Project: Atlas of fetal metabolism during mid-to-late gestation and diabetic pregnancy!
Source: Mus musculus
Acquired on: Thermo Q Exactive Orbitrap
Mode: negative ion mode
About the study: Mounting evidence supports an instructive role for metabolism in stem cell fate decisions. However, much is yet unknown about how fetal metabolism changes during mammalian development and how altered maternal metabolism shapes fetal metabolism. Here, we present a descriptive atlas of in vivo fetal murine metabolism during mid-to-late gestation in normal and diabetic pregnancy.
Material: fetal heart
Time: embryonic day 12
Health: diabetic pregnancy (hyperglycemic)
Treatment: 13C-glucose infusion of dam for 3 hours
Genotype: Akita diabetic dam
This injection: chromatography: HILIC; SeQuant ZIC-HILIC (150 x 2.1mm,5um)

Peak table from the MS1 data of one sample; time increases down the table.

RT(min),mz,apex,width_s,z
7.94,292.095,3.7e4,15,-
7.94,386.130,3.2e4,12,-
7.99,144.005,2.5e5,65,-
7.99,307.114,2.3e5,21,-
7.99,271.060,1.9e5,18,1
7.99,131.000,1.7e5,19,-
7.99,293.042,1.4e5,18,-
7.99,594.140,1.2e5,15,-
7.99,290.062,1.0e5,22,-
7.99,579.147,9.8e4,15,-
7.99,326.109,8.7e4,18,-
7.99,193.035,6.9e4,52,-
7.99,183.029,6.8e4,106,-
7.99,243.062,5.9e4,15,-
7.99,302.055,5.7e4,18,-
7.99,455.095,5.4e4,15,-
7.99,71.515,4.7e4,15,-
7.99,139.006,4.3e4,44,-
7.99,144.066,4.3e4,34,-
7.99,328.116,3.9e4,15,-
7.99,320.011,3.8e4,15,-
7.99,205.071,3.2e4,15,-
7.99,219.050,2.9e4,25,-
7.99,207.050,2.8e4,40,-
7.99,152.534,2.7e4,25,-
7.99,201.040,2.6e4,34,-
7.99,100.021,2.5e4,25,-
8.04,204.051,2.2e5,18,-
8.04,282.029,2.1e5,25,-
8.04,173.008,2.0e5,109,-
8.04,292.067,1.1e5,22,1
8.04,182.955,8.6e4,41,-
8.04,454.126,8.2e4,18,-
8.04,152.001,7.6e4,22,-
8.04,472.136,7.1e4,12,-
8.04,327.112,4.9e4,12,-
8.04,96.008,4.5e4,489,-
8.04,107.044,3.9e4,18,-
8.04,476.108,3.8e4,15,-
8.04,205.035,3.4e4,93,-
8.04,136.006,2.7e4,12,-
8.04,166.050,2.0e4,34,-
8.09,293.099,2.7e5,18,-
8.09,146.028,2.5e5,15,-
8.09,175.024,2.4e5,22,1
8.09,475.146,2.4e5,18,-
8.09,147.068,1.9e5,15,-
8.09,146.052,1.8e5,21,-
8.09,146.036,1.7e5,15,-
8.09,146.069,1.6e5,18,-
8.09,146.023,1.5e5,56,-
8.09,397.114,1.3e5,15,-
8.09,295.105,1.2e5,18,-
8.09,294.102,1.2e5,18,-
8.09,316.084,1.2e5,22,-
8.09,201.059,1.1e5,18,-
8.09,244.103,9.8e4,22,-
8.09,351.093,9.1e4,25,-
8.09,652.192,7.1e4,15,-
8.09,637.192,7.1e4,18,1
8.09,357.133,7.0e4,28,-
8.09,169.030,6.3e4,28,-
8.09,226.048,5.9e4,22,-
8.09,296.108,5.8e4,15,-
8.09,149.049,5.6e4,15,-
8.09,189.040,5.5e4,59,-
8.09,170.033,5.4e4,25,-
8.09,202.003,5.0e4,22,-
8.09,318.091,4.0e4,15,-
8.09,250.093,4.0e4,18,-
8.09,490.140,3.6e4,25,-
8.09,105.065,3.6e4,18,-
8.09,72.008,3.4e4,34,-
8.09,203.066,2.7e4,12,-
8.14,225.064,3.3e5,18,-
8.14,168.042,2.3e5,22,-
8.14,427.124,2.3e5,15,-
8.14,659.231,2.3e5,15,1
8.14,168.027,2.2e5,28,-
8.14,315.081,2.0e5,25,-
8.14,280.035,1.9e5,18,-
8.14,200.068,1.9e5,22,-
8.14,476.164,1.6e5,18,-
8.14,104.061,1.6e5,21,-
8.14,228.064,1.5e5,22,-
8.14,95.960,1.4e5,22,-
8.14,258.038,1.1e5,15,-
8.14,317.087,1.1e5,18,-
8.14,182.988,1.0e5,97,-
8.14,478.171,1.0e5,18,-
8.14,365.124,9.6e4,15,-
8.14,182.972,9.6e4,446,-
8.14,477.167,9.4e4,15,-
8.14,190.035,9.1e4,44,-
8.14,98.973,8.8e4,18,-
8.14,202.062,8.7e4,15,-
8.14,498.147,7.1e4,18,-
8.14,695.243,7.0e4,12,-
8.14,423.030,6.1e4,25,-
8.14,180.951,5.0e4,28,-
